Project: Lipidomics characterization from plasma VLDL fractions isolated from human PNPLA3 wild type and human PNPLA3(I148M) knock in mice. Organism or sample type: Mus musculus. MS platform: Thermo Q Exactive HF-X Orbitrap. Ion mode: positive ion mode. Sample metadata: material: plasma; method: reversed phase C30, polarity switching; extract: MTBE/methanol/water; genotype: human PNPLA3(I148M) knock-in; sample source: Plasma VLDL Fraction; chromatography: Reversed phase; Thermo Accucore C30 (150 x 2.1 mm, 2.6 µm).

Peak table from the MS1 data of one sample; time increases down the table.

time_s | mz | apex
911 | 331.2091 | 9.6e4
912 | 302.2337 | 1.1e5
912 | 307.2491 | 1.0e5
913 | 208.1333 | 9.8e4
914 | 668.6174 | 1.1e5
915 | 313.9962 | 1.1e5
915 | 278.1601 | 1.0e5
915 | 407.3348 | 9.4e4
915 | 574.5412 | 1.1e5
915 | 201.1234 | 1.1e5
915 | 370.3315 | 9.6e4
917 | 714.6590 | 9.6e4
917 | 229.1912 | 9.4e4
918 | 665.6000 | 1.4e5
918 | 378.3212 | 1.1e5
918 | 321.2642 | 1.1e5
918 | 723.5156 | 9.8e4
918 | 217.1196 | 9.7e4
919 | 716.5524 | 1.8e5
919 | 203.1504 | 1.3e5
919 | 295.2128 | 1.2e5
919 | 551.2409 | 1.2e5
919 | 291.2537 | 1.1e5
919 | 307.1880 | 1.0e5
921 | 392.2879 | 1.1e5
921 | 667.6627 | 9.4e4
922 | 223.0700 | 1.0e5
922 | 264.1811 | 1.0e5
922 | 321.2037 | 9.7e4
923 | 233.1536 | 1.2e5
923 | 476.3070 | 1.2e5
923 | 249.1461 | 1.1e5
924 | 238.1660 | 1.1e5
925 | 275.1467 | 1.1e5
925 | 365.1924 | 1.0e5
925 | 210.0985 | 9.5e4
926 | 551.2410 | 1.2e5
927 | 288.9218 | 2.2e5
927 | 1012.9096 | 1.2e5
928 | 295.2243 | 1.3e5
928 | 256.1906 | 1.2e5
928 | 282.1175 | 9.7e4
929 | 229.1047 | 1.3e5
930 | 487.3609 | 9.7e4
930 | 240.1531 | 1.3e5
930 | 341.1570 | 1.1e5
930 | 249.1557 | 1.1e5
930 | 265.1772 | 1.1e5
930 | 246.1203 | 1.0e5
930 | 414.2697 | 9.9e4
930 | 432.2382 | 9.6e4
932 | 277.2021 | 1.3e5
932 | 340.3322 | 1.0e5
933 | 216.1456 | 1.4e5
933 | 266.1383 | 1.1e5
934 | 293.2087 | 1.4e5
934 | 800.6190 | 1.3e5
934 | 239.0801 | 1.3e5
934 | 437.1932 | 1.1e5
934 | 409.3717 | 9.7e4
934 | 204.1241 | 9.7e4
935 | 546.2856 | 1.2e5
935 | 302.2336 | 1.1e5
935 | 596.5984 | 9.9e4
935 | 381.1495 | 9.8e4
935 | 225.1962 | 9.3e4
936 | 610.5410 | 1.2e5
936 | 272.1855 | 1.0e5
937 | 521.4545 | 1.4e5
937 | 311.1447 | 1.2e5
937 | 313.2349 | 1.1e5
937 | 264.1810 | 1.0e5
938 | 636.5567 | 4.4e5
938 | 1033.8889 | 1.5e5
938 | 428.3887 | 1.4e5
938 | 1013.9166 | 1.3e5
938 | 271.1880 | 1.1e5
938 | 494.4764 | 1.0e5
938 | 365.1925 | 9.5e4
938 | 549.5362 | 3.2e5
938 | 294.2277 | 1.1e5
938 | 430.3643 | 1.1e5
938 | 432.2383 | 9.5e4
939 | 1011.9074 | 1.9e5
939 | 254.1692 | 1.0e5
940 | 341.2298 | 1.2e5
940 | 240.1899 | 1.2e5
940 | 270.1559 | 1.1e5
940 | 267.1438 | 1.0e5
940 | 212.1757 | 1.0e5
940 | 238.1660 | 9.6e4
940 | 320.2559 | 9.4e4
941 | 353.2296 | 1.1e5
941 | 667.6630 | 1.1e5
941 | 629.5035 | 1.0e5
941 | 261.2424 | 9.8e4
942 | 1034.8922 | 1.3e5
942 | 723.5150 | 1.2e5
942 | 207.1493 | 1.0e5
942 | 605.5985 | 1.0e5
942 | 263.1866 | 9.9e4
943 | 1012.9103 | 1.7e5
943 | 220.9346 | 1.6e5
943 | 222.1348 | 1.3e5
944 | 337.1380 | 9.6e4
945 | 333.2397 | 1.6e5
945 | 295.2492 | 1.3e5
945 | 328.2846 | 1.2e5
945 | 253.1774 | 1.0e5
946 | 349.2346 | 9.5e4
947 | 257.1359 | 1.6e5
947 | 311.1447 | 9.9e4
948 | 271.1764 | 1.3e5
949 | 665.5994 | 1.3e5
949 | 409.3718 | 1.1e5
949 | 337.1604 | 1.1e5
949 | 1001.9054 | 1.1e5
949 | 249.1339 | 1.0e5
950 | 229.1911 | 1.1e5
950 | 208.1332 | 1.0e5
950 | 249.1463 | 9.8e4
951 | 641.5983 | 3.3e5
951 | 365.1925 | 1.0e5
951 | 243.0194 | 9.4e4
952 | 760.6306 | 1.8e5
952 | 643.6105 | 1.8e5
952 | 277.0693 | 1.8e5
952 | 242.0348 | 1.6e5
952 | 256.0869 | 1.3e5
952 | 405.1256 | 1.2e5
952 | 309.1672 | 1.1e5
953 | 621.6298 | 2.0e5
953 | 266.1475 | 1.3e5
953 | 381.1494 | 1.1e5
953 | 373.1832 | 9.3e4
953 | 302.3053 | 1.2e5
953 | 204.1240 | 1.1e5
954 | 730.6601 | 1.2e5
955 | 632.5827 | 1.8e5
955 | 209.1648 | 1.4e5
955 | 335.2189 | 1.3e5
955 | 591.5654 | 1.1e5
955 | 210.0851 | 1.0e5
956 | 788.6164 | 4.1e5
956 | 366.1394 | 1.4e5
956 | 726.4629 | 1.1e5
956 | 381.3404 | 1.1e5
956 | 249.1558 | 1.1e5
956 | 201.1234 | 1.1e5
956 | 248.1868 | 1.1e5
957 | 786.6861 | 1.2e5
957 | 551.2409 | 1.2e5
957 | 266.1383 | 1.1e5
957 | 212.1757 | 9.9e4
957 | 218.1080 | 9.6e4
958 | 570.5472 | 2.7e5
958 | 811.6696 | 1.5e5
958 | 747.5234 | 1.5e5
958 | 748.5218 | 1.4e5
958 | 626.5149 | 1.4e5
958 | 295.2128 | 1.4e5
958 | 364.3055 | 1.2e5
958 | 1008.8676 | 1.1e5
958 | 341.1571 | 1.1e5
959 | 299.2582 | 2.7e5
959 | 346.3331 | 2.5e5
959 | 323.2190 | 1.4e5
959 | 240.1899 | 1.4e5
959 | 679.6353 | 1.4e5
959 | 488.5041 | 1.2e5
959 | 321.2037 | 1.1e5
959 | 208.1332 | 1.1e5
959 | 987.8946 | 1.1e5
959 | 409.2549 | 1.1e5
959 | 760.5799 | 1.0e5
959 | 293.1968 | 1.0e5
960 | 1072.9429 | 1.5e5
960 | 413.3236 | 1.4e5
960 | 726.6096 | 1.4e5
960 | 437.1936 | 1.3e5
960 | 585.4772 | 1.3e5
960 | 320.2560 | 1.2e5
960 | 246.1203 | 1.2e5
960 | 281.1598 | 1.1e5
960 | 223.0700 | 1.1e5
960 | 1001.9066 | 1.0e5
960 | 365.1925 | 9.8e4
960 | 550.5393 | 1.5e5
960 | 414.2698 | 1.3e5
960 | 277.2020 | 1.2e5
960 | 689.6440 | 1.1e5
960 | 723.5159 | 9.7e4
961 | 430.3643 | 1.2e5
961 | 759.6753 | 1.1e5
961 | 965.9146 | 9.3e4
962 | 407.3354 | 1.0e5
962 | 305.1572 | 1.0e5
964 | 321.2644 | 1.0e5
965 | 257.1722 | 1.8e5
965 | 578.6604 | 1.1e5
965 | 476.3071 | 1.1e5
966 | 282.1175 | 1.1e5
966 | 409.3719 | 1.0e5
967 | 211.0926 | 1.9e5
967 | 219.0859 | 1.3e5
967 | 409.1982 | 1.2e5
967 | 211.1440 | 1.1e5
967 | 281.2335 | 9.3e4
968 | 378.3209 | 1.3e5
968 | 405.1257 | 1.1e5
968 | 215.1755 | 1.1e5
968 | 432.2384 | 1.0e5
968 | 210.0985 | 9.3e4
969 | 228.1456 | 1.5e5
969 | 202.1438 | 1.4e5
969 | 233.1536 | 1.3e5
969 | 585.4776 | 1.2e5
969 | 337.1604 | 1.1e5
969 | 327.2018 | 1.1e5
969 | 987.8941 | 1.0e5
969 | 335.2554 | 9.7e4
969 | 278.1602 | 9.6e4
969 | 217.1197 | 9.4e4
970 | 263.1494 | 1.2e5
970 | 337.1380 | 9.6e4
971 | 860.2531 | 1.8e5
971 | 859.2522 | 1.7e5
971 | 506.5130 | 1.6e5
971 | 251.2230 | 1.4e5
971 | 267.1438 | 1.1e5
971 | 235.1916 | 1.1e5
971 | 341.2299 | 1.0e5
971 | 354.2853 | 1.0e5
971 | 564.5365 | 9.4e4
972 | 392.2879 | 1.3e5
972 | 353.1932 | 1.0e5
972 | 309.1672 | 9.8e4
973 | 369.3507 | 1.4e5
973 | 340.3322 | 1.3e5
973 | 254.1693 | 1.0e5
973 | 256.1907 | 9.6e4
973 | 261.2424 | 9.3e4
974 | 535.5025 | 1.8e5
974 | 294.2277 | 1.0e5
974 | 311.1446 | 1.0e5
974 | 261.1962 | 9.9e4
974 | 424.8969 | 9.7e4
975 | 246.2428 | 9.6e4
976 | 338.2174 | 1.3e5
976 | 790.5894 | 1.2e5
977 | 668.6179 | 1.4e5
977 | 784.6668 | 1.0e5
978 | 251.1253 | 1.3e5
978 | 302.2336 | 1.0e5
978 | 299.2196 | 9.5e4
980 | 557.4461 | 1.1e5
980 | 754.6175 | 1.0e5
981 | 335.2189 | 1.3e5
981 | 291.2537 | 1.2e5
981 | 407.3347 | 1.0e5
981 | 353.2296 | 1.0e5
982 | 295.1513 | 1.3e5
982 | 476.3070 | 1.4e5
982 | 1001.9050 | 1.1e5
982 | 266.1383 | 1.0e5
982 | 249.1461 | 9.9e4
984 | 321.2397 | 1.0e5
984 | 223.0700 | 9.4e4
985 | 302.3053 | 9.8e4
986 | 987.8942 | 1.2e5
986 | 337.1605 | 1.2e5
987 | 542.4268 | 1.4e5
987 | 279.1574 | 1.3e5
987 | 235.1915 | 1.3e5
987 | 381.3404 | 1.3e5
987 | 585.4774 | 1.2e5
987 | 201.1234 | 1.1e5
987 | 360.3237 | 1.0e5
988 | 744.6731 | 1.3e5
988 | 494.4766 | 9.6e4
989 | 209.1648 | 1.3e5
989 | 216.1457 | 1.2e5
989 | 589.5605 | 1.2e5
989 | 254.1694 | 1.1e5
990 | 506.4725 | 4.0e5
990 | 593.5121 | 1.6e5
990 | 228.1169 | 1.3e5
990 | 305.1573 | 1.1e5
990 | 247.1046 | 1.0e5
990 | 246.2428 | 9.5e4
990 | 606.5097 | 3.7e5
990 | 369.3515 | 3.5e5
990 | 204.1239 | 1.0e5
990 | 320.2559 | 9.4e4
991 | 505.5095 | 4.1e5
991 | 588.5564 | 2.7e5
991 | 390.2980 | 1.0e5
991 | 272.9697 | 1.0e5
991 | 409.2549 | 1.0e5
991 | 256.1907 | 1.0e5
991 | 261.1961 | 1.0e5
991 | 212.1758 | 9.8e4
991 | 550.5395 | 9.8e4
992 | 343.2456 | 1.2e5
992 | 225.1604 | 1.1e5
993 | 294.9389 | 1.8e5
995 | 770.6908 | 1.2e5
996 | 667.6632 | 1.2e5
996 | 219.1240 | 1.1e5
996 | 207.1493 | 9.9e4
997 | 229.1047 | 1.2e5
997 | 331.2091 | 1.3e5
997 | 373.1832 | 1.0e5
998 | 648.5719 | 3.6e5
998 | 271.1765 | 1.4e5
998 | 215.1755 | 1.4e5
998 | 1072.9435 | 1.4e5
998 | 264.1811 | 1.2e5
998 | 281.2335 | 1.1e5
998 | 338.2175 | 1.0e5
999 | 546.2856 | 1.5e5
999 | 217.1197 | 1.0e5
1000 | 610.5197 | 2.1e5
1000 | 220.9346 | 1.3e5
1000 | 261.1962 | 1.3e5
1000 | 364.3055 | 1.1e5
1000 | 248.1868 | 1.1e5
1001 | 323.2190 | 1.4e5
1001 | 430.3644 | 1.1e5
1001 | 321.2399 | 1.1e5
1001 | 229.1913 | 1.0e5
1001 | 760.5794 | 1.0e5
1002 | 263.1494 | 1.1e5
1004 | 764.6408 | 2.9e5
1004 | 740.5787 | 1.3e5
1004 | 212.1394 | 1.1e5
1004 | 337.1606 | 1.1e5
1004 | 365.1927 | 1.1e5
1004 | 249.1463 | 9.6e4
1005 | 295.1877 | 2.8e5
1005 | 309.1305 | 1.4e5
1005 | 256.0869 | 1.4e5
1005 | 770.6905 | 1.3e5
1005 | 212.1758 | 1.2e5
1005 | 689.6438 | 1.2e5
1005 | 407.3351 | 1.1e5
1005 | 795.6118 | 1.1e5
1005 | 275.2774 | 1.0e5
1005 | 409.1983 | 1.0e5
1005 | 302.3054 | 1.0e5
1006 | 243.0194 | 1.3e5
1006 | 503.4938 | 1.2e5
1006 | 413.3237 | 1.2e5
1006 | 341.1570 | 1.1e5
1006 | 349.2347 | 1.1e5
1007 | 769.5949 | 1.9e5
1007 | 335.2192 | 1.2e5
1007 | 307.1879 | 1.1e5
1008 | 240.1706 | 1.6e5
1008 | 297.1670 | 1.5e5
1008 | 790.5896 | 1.3e5
1008 | 240.1531 | 1.2e5
1008 | 736.6402 | 1.1e5
1008 | 337.1983 | 9.8e4
1008 | 256.1906 | 9.7e4
1009 | 765.6443 | 1.6e5
1009 | 281.2335 | 1.3e5
1009 | 353.2297 | 1.2e5
1009 | 321.2036 | 1.2e5
1010 | 203.1504 | 1.3e5
1010 | 266.1475 | 1.1e5
1010 | 534.5443 | 1.1e5
1010 | 210.0851 | 9.3e4
1011 | 265.0035 | 1.9e5
1011 | 214.0499 | 1.9e5
1011 | 265.1773 | 1.3e5
1012 | 487.3611 | 1.3e5
1012 | 432.2384 | 1.2e5
1012 | 230.1751 | 1.1e5
1012 | 207.1493 | 1.2e5
1013 | 291.2537 | 1.3e5
1013 | 409.2551 | 1.1e5
1013 | 278.2691 | 9.5e4
1014 | 378.3211 | 1.4e5
1014 | 331.2092 | 1.1e5
1014 | 217.1196 | 9.6e4
1016 | 263.1494 | 1.2e5
1016 | 282.1175 | 1.2e5
1016 | 286.2376 | 1.0e5
1017 | 414.2698 | 1.2e5
1017 | 233.1537 | 1.2e5
1017 | 211.1440 | 1.1e5
1017 | 241.1546 | 1.1e5
1017 | 564.5361 | 1.1e5
1017 | 272.1857 | 1.0e5
1018 | 497.4246 | 1.6e5
1018 | 496.3849 | 1.3e5
1018 | 668.6183 | 1.2e5
1018 | 224.7801 | 1.2e5
1018 | 550.5395 | 1.1e5
